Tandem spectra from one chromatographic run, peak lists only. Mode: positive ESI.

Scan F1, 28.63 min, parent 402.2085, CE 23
(52.919,54) (64.977,62) (102.872,53) (110.070,55) (228.969,100)

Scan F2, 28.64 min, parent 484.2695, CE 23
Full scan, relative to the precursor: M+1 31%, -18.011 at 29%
(55.012,42) (202.089,84) (228.967,100) (230.874,56) (484.274,70)

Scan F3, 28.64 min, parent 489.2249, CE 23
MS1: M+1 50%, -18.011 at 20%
(77.893,7) (147.937,8) (149.062,8) (202.066,13) (228.961,11)
(324.132,8) (486.297,8) (489.224,100)

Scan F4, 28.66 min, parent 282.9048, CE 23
(62.943,58) (125.056,58) (138.175,62) (163.143,57) (171.949,62)
(228.969,100) (267.207,51)

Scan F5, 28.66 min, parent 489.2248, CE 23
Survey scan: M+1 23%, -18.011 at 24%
(52.740,51) (56.457,54) (61.792,50) (70.360,49) (95.673,51)
(109.759,48) (122.212,58) (150.569,47) (202.066,100) (246.382,50)
(259.965,53)

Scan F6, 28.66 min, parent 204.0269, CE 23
(55.975,12) (171.992,13) (204.027,100)

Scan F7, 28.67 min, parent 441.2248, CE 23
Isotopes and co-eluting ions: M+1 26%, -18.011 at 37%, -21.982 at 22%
(76.081,4) (79.937,3) (89.077,3) (228.971,5) (329.864,3)
(441.224,100)

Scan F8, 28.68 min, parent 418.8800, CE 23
(61.985,80) (69.056,84) (287.330,72) (291.203,100) (341.132,90)
(353.258,99) (385.035,79) (387.715,84)

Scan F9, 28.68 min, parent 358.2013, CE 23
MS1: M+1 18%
(63.948,26) (150.176,27) (228.968,100)

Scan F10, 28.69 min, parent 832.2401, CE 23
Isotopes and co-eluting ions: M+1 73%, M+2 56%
(141.846,8) (221.085,14) (228.968,18) (239.095,21) (281.050,16)
(283.059,7) (299.062,35) (355.070,100) (415.038,8) (429.089,14)
(483.820,8) (503.107,11) (614.793,9) (675.490,8)

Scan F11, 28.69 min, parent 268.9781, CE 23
(72.859,71) (74.340,76) (86.678,100) (91.296,79) (129.585,89)
(143.025,92) (220.869,93)

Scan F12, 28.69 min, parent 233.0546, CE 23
(88.978,17) (103.901,12) (133.167,11) (155.044,12) (205.826,11)
(224.989,12) (228.964,14) (233.054,100)

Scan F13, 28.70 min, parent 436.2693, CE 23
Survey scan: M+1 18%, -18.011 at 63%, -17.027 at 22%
(51.938,52) (55.973,51) (68.961,53) (86.893,50) (88.978,56)
(93.926,60) (219.873,54) (228.961,100) (229.236,56) (303.713,62)
(332.855,55)

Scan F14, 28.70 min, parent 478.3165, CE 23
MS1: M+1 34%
(51.073,56) (166.993,64) (228.963,100) (231.138,60) (233.185,55)
(240.084,61) (290.142,54) (468.412,74)

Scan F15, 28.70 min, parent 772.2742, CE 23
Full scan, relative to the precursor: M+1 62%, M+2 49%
(80.948,62) (105.921,53) (185.051,43) (202.783,44) (209.867,41)
(213.915,43) (228.961,100) (309.367,41) (539.943,46)

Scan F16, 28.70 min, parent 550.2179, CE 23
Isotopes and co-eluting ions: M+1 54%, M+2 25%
(60.982,21) (108.040,18) (115.940,22) (137.981,20) (202.078,100)
(228.967,23) (384.957,22)

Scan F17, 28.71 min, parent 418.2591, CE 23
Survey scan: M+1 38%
(54.062,16) (88.978,27) (102.902,17) (163.119,22) (202.077,100)
(203.084,24) (244.836,17) (252.261,23) (287.806,18)

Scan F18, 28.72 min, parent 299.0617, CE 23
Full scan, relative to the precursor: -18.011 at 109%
(58.952,21) (65.056,22) (74.004,23) (202.078,100) (214.826,21)
(225.128,21)

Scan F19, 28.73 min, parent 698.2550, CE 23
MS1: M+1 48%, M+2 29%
(106.888,16) (134.068,18) (202.078,100) (228.963,30) (295.103,17)
(369.122,18) (528.748,14) (540.109,17)

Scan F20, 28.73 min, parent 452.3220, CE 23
(88.978,15) (111.107,13) (150.949,13) (202.077,100) (203.083,15)
(209.013,14) (228.956,34) (228.972,76) (233.843,13) (234.208,17)
(355.104,12) (392.064,14) (404.832,18)

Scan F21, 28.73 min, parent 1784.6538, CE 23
(151.908,18) (173.062,19) (202.078,100) (304.199,20) (421.100,20)
(765.623,20) (986.569,21) (1150.026,24) (1486.093,21)

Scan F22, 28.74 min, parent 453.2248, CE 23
(147.959,19) (202.078,100) (206.213,19) (228.963,25) (353.220,21)
(453.225,80)

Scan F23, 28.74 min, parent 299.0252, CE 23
(111.933,15) (152.086,15) (159.970,18) (161.210,17) (202.078,100)
(225.128,16) (228.965,32) (248.912,17)

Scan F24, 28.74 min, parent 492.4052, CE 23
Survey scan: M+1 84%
(55.012,82) (183.944,83) (211.243,98) (323.222,71) (327.980,88)
(345.870,100) (426.342,83) (449.436,85)

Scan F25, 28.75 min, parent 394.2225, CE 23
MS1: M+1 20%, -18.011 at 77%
(55.055,83) (60.985,100) (221.862,93) (242.998,78) (265.266,94)
(319.840,81) (339.823,84)

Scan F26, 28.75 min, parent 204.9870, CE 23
(47.002,11) (88.978,21) (146.831,13) (204.987,100)

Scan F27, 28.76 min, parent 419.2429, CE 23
(65.955,67) (75.983,58) (88.978,100) (293.136,65) (337.903,64)
(359.684,66)

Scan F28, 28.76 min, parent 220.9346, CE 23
(53.992,34) (66.078,27) (90.977,100) (108.908,26)

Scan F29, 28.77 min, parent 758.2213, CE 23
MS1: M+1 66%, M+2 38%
(149.045,14) (167.056,6) (221.085,22) (225.043,9) (228.961,9)
(232.237,6) (239.095,22) (281.051,35) (295.103,8) (299.062,100)
(341.019,8) (355.070,44) (359.028,29) (415.036,40) (429.088,59)
(503.108,46) (758.227,9)

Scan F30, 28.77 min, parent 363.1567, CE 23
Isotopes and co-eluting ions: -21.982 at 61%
(139.038,15) (182.878,17) (223.946,16) (252.922,17) (363.157,100)

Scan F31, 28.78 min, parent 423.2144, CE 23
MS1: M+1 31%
(66.026,7) (107.845,7) (124.016,8) (126.889,8) (228.956,20)
(228.972,42) (310.723,9) (313.236,10) (365.182,9) (391.729,8)
(423.214,100)

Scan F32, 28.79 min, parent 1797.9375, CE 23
(280.971,73) (333.788,79) (402.160,82) (552.707,76) (1237.326,84)
(1284.291,77) (1340.886,75) (1445.053,100)

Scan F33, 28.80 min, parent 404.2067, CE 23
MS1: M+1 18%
(64.909,82) (88.978,97) (108.962,91) (228.970,100) (376.159,90)

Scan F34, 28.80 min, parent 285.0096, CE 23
(70.883,100) (277.288,97)

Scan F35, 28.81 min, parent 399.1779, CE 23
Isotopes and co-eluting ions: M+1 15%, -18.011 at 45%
(60.934,2) (202.066,3) (228.961,4) (228.973,3) (288.758,2)
(399.177,100)

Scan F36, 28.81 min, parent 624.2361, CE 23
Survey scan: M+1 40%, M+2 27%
(202.089,75) (228.965,100) (368.874,45) (371.083,49) (480.900,48)

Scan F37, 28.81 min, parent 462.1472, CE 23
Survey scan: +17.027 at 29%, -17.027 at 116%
(153.934,70) (155.833,75) (208.249,82) (355.352,100)

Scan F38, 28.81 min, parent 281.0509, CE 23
(68.029,48) (72.103,49) (73.998,52) (106.935,52) (228.963,53)
(281.051,100)

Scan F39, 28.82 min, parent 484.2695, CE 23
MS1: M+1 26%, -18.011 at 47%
(57.075,48) (111.030,50) (161.143,43) (168.975,49) (171.141,50)
(202.089,80) (228.965,100) (250.870,45) (288.091,44) (354.912,45)
(484.273,84)

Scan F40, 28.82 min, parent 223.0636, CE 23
(78.111,35) (91.878,36) (98.109,30) (150.926,29) (164.097,28)
(169.143,31) (202.089,60) (223.064,100)

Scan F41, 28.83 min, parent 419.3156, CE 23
(126.021,59) (202.066,100) (216.824,72) (278.325,63) (311.705,58)

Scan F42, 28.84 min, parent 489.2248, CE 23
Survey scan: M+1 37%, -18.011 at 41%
(60.970,7) (70.056,5) (202.066,12) (228.967,6) (400.988,7)
(489.225,100)

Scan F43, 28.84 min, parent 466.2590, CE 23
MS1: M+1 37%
(99.979,18) (180.796,17) (228.955,31) (228.971,100) (308.136,18)

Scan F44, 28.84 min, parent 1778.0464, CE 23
(178.073,59) (189.671,56) (202.089,100) (457.004,70) (1363.181,70)

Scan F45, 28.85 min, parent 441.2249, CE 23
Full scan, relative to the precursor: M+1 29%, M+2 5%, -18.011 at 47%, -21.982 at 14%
(68.935,3) (286.239,4) (305.254,3) (398.662,3) (441.224,100)

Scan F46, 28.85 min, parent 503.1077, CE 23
(80.060,34) (146.870,34) (149.045,59) (191.022,33) (239.095,33)
(260.977,31) (281.051,45) (299.062,100) (415.035,92)

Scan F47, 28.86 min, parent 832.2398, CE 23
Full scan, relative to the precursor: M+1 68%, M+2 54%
(149.037,6) (221.085,12) (225.044,6) (228.961,13) (228.973,7)
(231.139,7) (239.096,15) (281.052,16) (299.062,18) (355.069,100)
(359.029,7) (415.037,15) (426.986,6) (429.089,10) (519.007,6)
(586.646,6)

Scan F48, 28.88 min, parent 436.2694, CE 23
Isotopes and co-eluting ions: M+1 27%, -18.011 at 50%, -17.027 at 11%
(52.910,70) (210.776,79) (228.963,100) (354.968,68) (365.388,78)

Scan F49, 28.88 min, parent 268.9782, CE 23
(56.311,59) (57.584,55) (86.612,59) (111.678,54) (115.830,50)
(166.164,59) (228.964,100)

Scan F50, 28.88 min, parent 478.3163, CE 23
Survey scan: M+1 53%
(59.939,77) (69.995,63) (90.977,78) (186.115,70) (228.968,100)
(236.967,66) (280.692,77) (330.010,63) (472.190,61)

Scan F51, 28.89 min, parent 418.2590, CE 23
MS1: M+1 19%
(147.027,65) (204.925,70) (228.959,91) (228.971,100)

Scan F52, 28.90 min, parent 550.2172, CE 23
(80.980,50) (125.979,55) (202.089,100) (271.840,61)

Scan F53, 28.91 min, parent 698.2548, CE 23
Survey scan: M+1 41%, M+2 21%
(80.041,64) (84.922,69) (88.978,100) (96.991,71) (139.848,64)
(239.095,79) (369.123,84) (602.814,71)

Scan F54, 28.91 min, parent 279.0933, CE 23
(120.108,6) (135.071,5) (150.870,6) (279.093,100)

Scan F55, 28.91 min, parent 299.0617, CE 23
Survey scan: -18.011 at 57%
(81.949,53) (95.858,44) (202.089,100) (202.122,43)

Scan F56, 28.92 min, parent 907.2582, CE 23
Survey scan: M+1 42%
(107.967,50) (167.180,41) (202.089,71) (228.967,100) (240.837,41)
(256.848,36) (323.728,39) (326.025,48) (584.796,41) (768.334,50)

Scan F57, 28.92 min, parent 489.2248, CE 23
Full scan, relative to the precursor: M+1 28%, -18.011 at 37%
(84.912,44) (109.977,35) (228.971,100) (342.034,34)

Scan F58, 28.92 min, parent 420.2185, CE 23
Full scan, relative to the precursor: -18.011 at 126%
(87.982,61) (88.978,65) (191.225,52) (202.066,100) (242.738,51)
(389.919,61)

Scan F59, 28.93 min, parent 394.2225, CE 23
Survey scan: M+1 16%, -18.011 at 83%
(228.966,100) (231.786,92) (244.805,92) (297.210,98)

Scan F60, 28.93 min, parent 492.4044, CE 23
(130.097,99) (268.745,94) (284.921,100) (451.478,88) (490.195,94)

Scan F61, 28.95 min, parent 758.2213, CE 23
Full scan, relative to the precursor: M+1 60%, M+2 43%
(80.948,8) (149.045,10) (167.056,15) (202.089,12) (221.084,24)
(225.042,9) (228.970,7) (239.095,23) (281.051,44) (299.062,100)
(344.286,7) (355.069,38) (359.028,45) (369.124,9) (415.036,32)
(429.088,65) (503.108,50) (654.007,6)

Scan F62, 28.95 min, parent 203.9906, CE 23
(61.052,14) (203.990,100)

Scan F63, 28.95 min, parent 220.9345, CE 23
(77.026,20) (84.069,22) (89.126,20) (90.977,100) (106.885,23)
(114.997,19) (202.148,24)

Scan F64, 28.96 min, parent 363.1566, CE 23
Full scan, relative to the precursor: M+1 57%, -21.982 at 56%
(89.083,15) (228.966,26) (233.054,19) (363.157,100)

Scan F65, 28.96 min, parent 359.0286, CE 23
(65.945,18) (150.922,16) (192.096,18) (202.078,100) (203.082,23)
(220.132,16) (224.064,17) (230.757,17) (247.253,20)

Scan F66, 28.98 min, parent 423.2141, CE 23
(63.979,8) (65.004,7) (140.819,7) (202.078,37) (228.967,14)
(254.722,7) (300.005,8) (362.306,7) (423.214,100)

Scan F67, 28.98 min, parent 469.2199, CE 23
(58.902,21) (202.078,100) (224.870,19) (228.966,21) (236.050,17)
(469.221,96)

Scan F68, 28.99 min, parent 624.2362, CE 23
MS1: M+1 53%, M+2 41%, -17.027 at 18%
(125.946,17) (177.985,19) (178.209,18) (202.077,100) (204.865,21)
(228.959,21) (257.142,19) (270.986,17) (325.005,21) (439.686,20)
(520.222,21)

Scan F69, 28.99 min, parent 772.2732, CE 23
(80.948,16) (125.886,14) (181.192,14) (198.826,15) (202.078,100)
(227.075,14) (295.103,16) (326.792,14) (343.009,13) (561.676,15)

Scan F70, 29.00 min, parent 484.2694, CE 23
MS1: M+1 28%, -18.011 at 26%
(99.116,18) (122.909,17) (138.011,19) (202.078,100) (228.965,42)

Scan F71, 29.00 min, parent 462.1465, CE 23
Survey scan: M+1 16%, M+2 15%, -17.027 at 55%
(163.899,14) (187.074,17) (202.078,100) (312.146,15) (413.143,18)

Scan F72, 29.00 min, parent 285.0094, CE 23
(115.057,20) (171.916,17) (202.078,100) (228.962,20) (228.974,19)

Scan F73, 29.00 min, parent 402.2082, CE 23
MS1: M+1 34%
(50.931,17) (86.885,18) (112.888,19) (202.078,100) (228.965,24)
(266.106,17)

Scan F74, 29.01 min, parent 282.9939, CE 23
(66.819,18) (82.285,23) (113.640,19) (166.260,20) (202.078,100)
(228.965,24) (282.994,24)

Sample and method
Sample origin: Homo sapiens
Acquired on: Thermo Orbitrap Exploris 240
Preparation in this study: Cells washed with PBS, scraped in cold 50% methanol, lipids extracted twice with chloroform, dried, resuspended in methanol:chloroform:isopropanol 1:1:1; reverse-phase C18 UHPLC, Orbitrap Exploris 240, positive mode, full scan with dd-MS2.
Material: cultured fibroblast cells
Time: 48 hours post infection
Treatment: HCMV infection (TB40/E-GFP)
Strain: HFF-hTERT fibroblasts
This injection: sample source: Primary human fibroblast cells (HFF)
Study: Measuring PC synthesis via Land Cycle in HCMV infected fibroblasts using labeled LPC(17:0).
